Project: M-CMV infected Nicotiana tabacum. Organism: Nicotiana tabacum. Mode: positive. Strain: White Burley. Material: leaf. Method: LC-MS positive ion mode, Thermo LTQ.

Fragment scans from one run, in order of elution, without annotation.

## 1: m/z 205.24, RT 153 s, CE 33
m/z 148.91 I 116; m/z 169.13 I 77; m/z 170.11 I 278; m/z 174.07 I 49; m/z 186.01 I 347; m/z 186.96 I 999; m/z 187.82 I 112

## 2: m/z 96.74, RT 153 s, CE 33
m/z 95.90 I 759; m/z 96.86 I 999

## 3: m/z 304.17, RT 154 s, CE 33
m/z 199.03 I 170; m/z 286.81 I 999

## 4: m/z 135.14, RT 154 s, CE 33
m/z 88.87 I 999; m/z 135.03 I 194

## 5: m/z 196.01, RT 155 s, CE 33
m/z 163.19 I 184; m/z 163.91 I 999; m/z 177.16 I 42; m/z 181.74 I 50

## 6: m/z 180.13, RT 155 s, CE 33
m/z 131.87 I 116; m/z 132.97 I 599; m/z 133.97 I 685; m/z 134.92 I 129; m/z 147.97 I 67; m/z 161.10 I 107; m/z 162.26 I 145; m/z 163.07 I 999

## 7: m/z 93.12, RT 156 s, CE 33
m/z 60.81 I 562; m/z 75.01 I 133; m/z 92.86 I 999

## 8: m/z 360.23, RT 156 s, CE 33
m/z 162.99 I 658; m/z 180.99 I 999; m/z 197.15 I 65; m/z 198.02 I 61; m/z 325.18 I 103

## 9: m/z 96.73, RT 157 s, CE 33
m/z 68.90 I 12; m/z 96.89 I 999

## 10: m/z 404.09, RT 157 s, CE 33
m/z 180.04 I 41; m/z 207.16 I 218; m/z 224.94 I 999

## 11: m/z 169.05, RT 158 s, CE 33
m/z 151.11 I 999

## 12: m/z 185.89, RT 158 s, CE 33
m/z 109.93 I 999; m/z 111.01 I 71; m/z 139.06 I 88; m/z 156.97 I 139; m/z 167.03 I 754; m/z 167.96 I 322; m/z 169.01 I 346
